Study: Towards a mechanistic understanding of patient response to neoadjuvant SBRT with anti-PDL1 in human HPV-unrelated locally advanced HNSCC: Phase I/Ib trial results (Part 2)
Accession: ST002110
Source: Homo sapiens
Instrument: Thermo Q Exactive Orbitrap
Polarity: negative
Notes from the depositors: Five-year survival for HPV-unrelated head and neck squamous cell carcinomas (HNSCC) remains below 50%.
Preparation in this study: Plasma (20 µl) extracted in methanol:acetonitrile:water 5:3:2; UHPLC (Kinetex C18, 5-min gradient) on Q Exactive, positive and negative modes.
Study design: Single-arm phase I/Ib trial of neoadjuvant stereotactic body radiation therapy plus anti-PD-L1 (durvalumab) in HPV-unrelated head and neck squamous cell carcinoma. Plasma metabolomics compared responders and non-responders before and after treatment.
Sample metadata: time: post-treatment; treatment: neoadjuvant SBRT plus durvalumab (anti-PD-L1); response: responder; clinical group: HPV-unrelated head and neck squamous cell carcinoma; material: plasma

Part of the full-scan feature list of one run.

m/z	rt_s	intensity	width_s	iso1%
143.018	131	7.2e4	15	-
153.019	131	7.2e4	15	-
127.014	131	7.2e4	18	-
109.027	131	7.2e4	17	-
140.045	131	7.1e4	21	-
131.022	131	6.4e4	2	-
114.006	131	6.1e4	18	-
72.992	131	6.0e4	19	-
83.995	131	5.3e4	9	-
198.061	131	5.2e4	4	-
228.088	131	4.6e4	7	-
186.030	131	4.5e4	9	-
185.070	131	4.4e4	6	-
220.047	131	4.2e4	8	-
78.008	131	3.9e4	2	-
105.019	131	1.1e5	19	-
174.030	131	9.8e4	15	-
147.006	131	6.9e4	14	-
147.043	131	6.4e4	14	-
133.003	131	5.6e4	20	-
210.041	132	1.3e5	15	-
85.003	132	1.3e5	18	-
241.048	132	9.2e4	19	-
159.041	132	8.8e4	20	-
141.029	132	6.6e4	16	-
251.068	132	5.7e4	19	-
116.011	132	5.3e4	20	-
254.043	132	5.1e4	18	-
81.008	132	4.7e4	16	-
75.007	132	1.2e5	17	-
137.022	132	1.1e5	17	-
173.065	132	7.9e4	21	-
125.009	132	5.6e4	17	-
218.031	132	4.6e4	14	-
164.009	132	4.5e4	14	-
253.048	132	4.5e4	4	-
240.052	132	4.3e4	3	-
121.003	132	1.9e5	17	-
133.027	132	1.6e5	16	-
188.020	132	1.5e5	19	-
133.039	132	1.4e5	28	-
239.068	132	1.4e5	19	-
137.034	132	1.2e5	21	-
200.021	132	1.1e5	16	-
100.003	132	7.8e4	17	-
188.033	132	5.6e4	14	-
114.018	132	5.0e4	9	-
176.033	132	4.8e4	15	-
197.082	132	3.4e4	4	-
119.047	133	1.9e5	15	-
160.014	133	1.7e5	20	-
181.051	133	1.6e5	19	-
170.010	133	1.6e5	16	-
145.027	133	1.5e5	16	-
176.020	133	1.5e5	16	-
187.025	133	1.3e5	16	-
237.053	133	1.3e5	14	-
165.004	133	1.3e5	15	-
216.052	133	1.3e5	20	-
210.053	133	1.1e5	22	-
94.011	133	1.0e5	17	-
209.021	133	1.0e5	14	-
156.007	133	9.5e4	15	-
150.017	133	9.1e4	15	-
197.021	133	8.3e4	13	-
115.029	133	8.0e4	15	-
219.042	133	8.0e4	13	-
220.037	133	7.1e4	11	-
198.053	133	6.5e4	16	-
143.024	133	6.5e4	17	-
174.053	133	6.5e4	15	-
178.036	133	6.5e4	15	-
226.036	133	6.1e4	14	-
182.034	133	5.4e4	19	-
246.053	133	5.4e4	15	-
169.034	133	5.2e4	13	-
168.019	133	4.9e4	6	-
249.064	133	4.8e4	8	-
178.049	133	4.5e4	11	-
181.039	133	4.5e4	3	-
186.053	133	4.3e4	7	-
180.018	133	4.2e4	2	-
201.065	133	3.7e4	6	-
176.057	133	1.7e5	21	-
121.039	133	1.6e5	21	-
214.073	133	1.4e5	23	-
187.036	133	1.4e5	19	-
252.064	133	1.2e5	20	-
241.084	133	9.0e4	23	-
152.009	133	8.1e4	17	-
229.084	133	7.9e4	24	-
226.073	133	7.2e4	20	-
226.048	133	7.2e4	18	-
162.053	133	6.1e4	18	-
136.038	133	5.6e4	18	-
150.041	133	5.6e4	15	-
270.074	133	4.9e4	6	-
187.081	133	4.7e4	21	-
94.028	133	4.7e4	8	-
136.033	133	4.4e4	8	-
